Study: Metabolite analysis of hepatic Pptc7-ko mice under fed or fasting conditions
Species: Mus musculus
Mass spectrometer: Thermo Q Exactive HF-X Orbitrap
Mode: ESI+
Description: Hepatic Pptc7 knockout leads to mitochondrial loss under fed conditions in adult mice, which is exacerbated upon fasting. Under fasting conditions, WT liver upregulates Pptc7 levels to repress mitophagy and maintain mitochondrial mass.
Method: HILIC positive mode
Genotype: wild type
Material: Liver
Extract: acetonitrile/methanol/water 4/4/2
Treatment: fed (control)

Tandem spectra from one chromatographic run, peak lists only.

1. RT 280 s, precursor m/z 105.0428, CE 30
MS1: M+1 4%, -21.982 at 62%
61.0849 <100>
79.1118 <59>
103.0547 <82>

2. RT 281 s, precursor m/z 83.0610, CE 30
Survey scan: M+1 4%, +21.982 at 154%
56.0502 <4>
83.0611 <100>

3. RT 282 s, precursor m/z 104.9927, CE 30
58.8354 <74>
59.1024 <100>
61.6419 <75>
63.6542 <89>
63.9216 <74>
65.7954 <74>
67.2958 <85>
78.5590 <83>
100.8227 <86>

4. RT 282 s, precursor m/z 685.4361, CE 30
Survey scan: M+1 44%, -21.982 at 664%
670.4137 <1>
685.4360 <100>

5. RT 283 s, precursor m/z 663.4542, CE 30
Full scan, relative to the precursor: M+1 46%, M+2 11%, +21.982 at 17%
57.0706 <2>
383.1408 <8>
439.2036 <45>
495.2662 <100>
551.3289 <13>

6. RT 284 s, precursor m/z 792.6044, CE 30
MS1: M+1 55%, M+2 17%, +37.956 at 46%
57.0706 <3>
71.0862 <2>
72.0815 <2>
74.0972 <2>
95.0861 <2>
130.1593 <100>
184.0735 <9>
495.2659 <2>

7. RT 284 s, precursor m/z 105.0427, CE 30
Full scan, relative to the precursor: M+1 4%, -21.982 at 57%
49.9995 <82>
60.0766 <94>
62.0372 <100>

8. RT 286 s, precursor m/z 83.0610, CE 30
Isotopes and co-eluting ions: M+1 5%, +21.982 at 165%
56.0502 <4>
83.0611 <100>

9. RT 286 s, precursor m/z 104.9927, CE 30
60.0814 <100>
61.0848 <53>
102.9028 <45>

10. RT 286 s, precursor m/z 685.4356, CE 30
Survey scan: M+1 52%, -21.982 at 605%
670.4130 <1>
685.4360 <100>

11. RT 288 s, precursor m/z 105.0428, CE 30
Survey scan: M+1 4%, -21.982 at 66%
54.0819 <62>
58.1925 <62>
61.0849 <100>
68.1501 <61>
75.4013 <61>
97.4173 <60>

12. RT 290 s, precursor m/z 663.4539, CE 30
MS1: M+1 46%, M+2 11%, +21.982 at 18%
57.0706 <3>
383.1407 <9>
439.2034 <45>
495.2661 <100>
551.3287 <12>

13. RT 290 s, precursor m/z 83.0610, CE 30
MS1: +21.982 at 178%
56.0502 <4>
83.0610 <100>

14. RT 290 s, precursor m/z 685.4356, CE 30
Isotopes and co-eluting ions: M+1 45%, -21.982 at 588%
670.4131 <1>
685.4360 <100>

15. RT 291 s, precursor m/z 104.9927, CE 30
54.0273 <95>
54.9310 <76>
61.0848 <88>
63.9116 <100>

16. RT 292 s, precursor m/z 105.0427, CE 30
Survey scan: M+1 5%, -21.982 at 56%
60.0815 <70>
61.0848 <100>
62.8881 <42>
73.0282 <43>
75.0020 <55>
85.8889 <56>
105.0454 <58>

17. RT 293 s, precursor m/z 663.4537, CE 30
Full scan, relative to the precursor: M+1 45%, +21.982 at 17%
57.0707 <3>
383.1409 <9>
439.2037 <43>
495.2664 <100>
551.3290 <13>

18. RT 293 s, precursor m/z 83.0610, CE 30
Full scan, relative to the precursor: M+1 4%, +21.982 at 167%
56.0502 <4>
83.0610 <100>

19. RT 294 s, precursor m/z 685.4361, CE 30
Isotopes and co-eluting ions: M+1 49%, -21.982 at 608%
685.4363 <100>

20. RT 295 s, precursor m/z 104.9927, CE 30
57.0026 <71>
60.0816 <79>
61.0848 <100>
63.9257 <65>

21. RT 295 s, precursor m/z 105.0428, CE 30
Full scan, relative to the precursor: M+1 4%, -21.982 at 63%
55.9636 <65>
60.0816 <77>
61.0849 <100>

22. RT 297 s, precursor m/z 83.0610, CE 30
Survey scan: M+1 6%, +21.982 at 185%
56.0503 <4>
83.0611 <100>

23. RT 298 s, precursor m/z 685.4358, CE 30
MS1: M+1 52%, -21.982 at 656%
670.4099 <1>
685.4363 <100>

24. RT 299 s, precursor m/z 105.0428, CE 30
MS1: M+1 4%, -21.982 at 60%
53.4782 <44>
53.6021 <49>
55.8846 <47>
58.1749 <47>
61.0848 <100>
68.4046 <45>
80.1587 <43>
95.6935 <59>

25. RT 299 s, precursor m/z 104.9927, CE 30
50.7626 <44>
61.0849 <100>
61.5733 <49>

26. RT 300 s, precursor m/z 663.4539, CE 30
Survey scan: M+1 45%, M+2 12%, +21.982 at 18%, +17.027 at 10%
57.0706 <3>
383.1406 <9>
439.2033 <45>
495.2660 <100>
551.3286 <13>

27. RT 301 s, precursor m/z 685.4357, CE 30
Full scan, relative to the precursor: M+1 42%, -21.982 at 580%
670.4136 <1>
685.4361 <100>

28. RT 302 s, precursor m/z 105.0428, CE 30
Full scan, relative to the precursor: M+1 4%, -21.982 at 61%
59.2335 <92>
59.2486 <90>
63.8085 <100>
73.1594 <87>

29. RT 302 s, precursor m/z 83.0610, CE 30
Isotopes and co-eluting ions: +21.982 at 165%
56.0502 <4>
83.0611 <100>

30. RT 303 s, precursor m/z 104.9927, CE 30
60.0815 <100>
61.0849 <89>

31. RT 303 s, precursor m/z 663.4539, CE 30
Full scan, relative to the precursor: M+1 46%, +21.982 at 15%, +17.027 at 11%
57.0706 <2>
383.1407 <8>
439.2035 <43>
495.2662 <100>
551.3287 <14>

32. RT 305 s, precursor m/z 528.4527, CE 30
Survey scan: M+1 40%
114.0665 <4>
283.2635 <1>
411.3375 <1>
429.3476 <8>
446.3743 <23>
528.4528 <100>

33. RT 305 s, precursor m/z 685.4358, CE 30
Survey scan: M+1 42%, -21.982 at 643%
670.4097 <1>
685.4360 <100>

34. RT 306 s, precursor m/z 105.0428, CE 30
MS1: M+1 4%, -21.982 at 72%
61.0849 <88>
103.0549 <100>

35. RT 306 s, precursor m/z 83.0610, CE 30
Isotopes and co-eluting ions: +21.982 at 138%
56.0502 <4>
83.0611 <100>

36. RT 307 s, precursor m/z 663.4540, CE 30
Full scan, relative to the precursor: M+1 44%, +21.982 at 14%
57.0706 <3>
383.1407 <9>
439.2034 <44>
495.2661 <100>
551.3287 <13>

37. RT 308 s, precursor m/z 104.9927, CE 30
60.0814 <68>
61.0849 <100>
93.8810 <43>

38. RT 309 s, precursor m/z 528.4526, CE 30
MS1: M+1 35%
114.0665 <3>
411.3366 <1>
429.3474 <9>
446.3740 <22>
528.4525 <100>

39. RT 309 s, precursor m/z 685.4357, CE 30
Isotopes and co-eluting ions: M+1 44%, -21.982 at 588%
670.4094 <1>
685.4356 <100>

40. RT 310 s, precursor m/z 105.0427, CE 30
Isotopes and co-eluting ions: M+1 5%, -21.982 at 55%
50.8961 <90>
61.5938 <91>
63.4816 <86>
91.6930 <95>
97.5158 <100>

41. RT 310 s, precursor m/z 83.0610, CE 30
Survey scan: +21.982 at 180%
55.0550 <1>
56.0503 <4>
83.0610 <100>

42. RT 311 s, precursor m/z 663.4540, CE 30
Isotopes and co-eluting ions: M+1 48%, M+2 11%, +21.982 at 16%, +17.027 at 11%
57.0706 <2>
383.1408 <9>
439.2035 <45>
495.2662 <100>
551.3287 <13>

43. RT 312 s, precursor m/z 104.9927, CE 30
60.0815 <100>
70.0130 <91>

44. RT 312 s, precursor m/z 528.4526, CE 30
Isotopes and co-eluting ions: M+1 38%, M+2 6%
114.0665 <3>
411.3364 <1>
429.3475 <10>
446.3741 <25>
528.4526 <100>

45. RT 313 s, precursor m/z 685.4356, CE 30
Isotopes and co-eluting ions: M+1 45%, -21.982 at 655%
670.4146 <1>
685.4362 <100>

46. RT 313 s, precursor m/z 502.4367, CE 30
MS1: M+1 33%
88.0764 <1>
119.0859 <1>
502.4373 <100>

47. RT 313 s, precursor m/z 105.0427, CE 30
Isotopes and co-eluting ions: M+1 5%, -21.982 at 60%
63.9062 <90>
64.0351 <89>
84.0520 <100>

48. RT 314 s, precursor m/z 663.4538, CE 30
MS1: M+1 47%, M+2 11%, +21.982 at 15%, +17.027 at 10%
57.0706 <2>
383.1407 <9>
439.2035 <45>
495.2662 <100>
551.3287 <13>

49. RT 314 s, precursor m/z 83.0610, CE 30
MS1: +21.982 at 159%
56.0502 <4>
83.0610 <100>

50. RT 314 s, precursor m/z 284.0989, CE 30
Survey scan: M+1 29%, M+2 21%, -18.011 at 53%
136.0620 <100>
256.2634 <2>
266.0885 <2>
284.0992 <2>

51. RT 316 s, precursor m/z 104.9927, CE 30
63.4721 <74>
68.4675 <90>
70.3094 <100>
75.8547 <98>
79.4787 <89>
97.9394 <93>

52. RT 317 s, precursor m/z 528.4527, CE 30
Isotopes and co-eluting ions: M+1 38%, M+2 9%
114.0665 <3>
411.3375 <1>
429.3476 <8>
446.3743 <24>
528.4528 <100>

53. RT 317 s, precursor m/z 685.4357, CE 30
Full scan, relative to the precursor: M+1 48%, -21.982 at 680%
670.4121 <1>
685.4358 <100>

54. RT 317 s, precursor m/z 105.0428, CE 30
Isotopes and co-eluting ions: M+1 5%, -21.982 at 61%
60.0814 <91>
61.0848 <100>

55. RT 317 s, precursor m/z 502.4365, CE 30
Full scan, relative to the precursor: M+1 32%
88.0763 <1>
119.0858 <1>
502.4370 <100>

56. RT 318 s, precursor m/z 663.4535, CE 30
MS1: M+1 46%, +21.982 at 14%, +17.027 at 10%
57.0706 <2>
383.1407 <10>
439.2035 <46>
495.2662 <100>
551.3288 <13>

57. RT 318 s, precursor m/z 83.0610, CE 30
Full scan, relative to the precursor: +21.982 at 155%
55.0550 <1>
56.0502 <4>
83.0610 <100>

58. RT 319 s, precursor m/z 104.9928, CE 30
60.0814 <100>
61.0849 <94>
88.0645 <63>

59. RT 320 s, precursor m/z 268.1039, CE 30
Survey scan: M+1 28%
67.0548 <2>
81.0705 <3>
95.0859 <3>
109.1015 <2>
110.0715 <3>
123.1169 <2>
136.0619 <100>
268.1047 <2>

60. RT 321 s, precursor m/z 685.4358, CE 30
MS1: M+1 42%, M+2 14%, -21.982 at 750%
685.4360 <100>
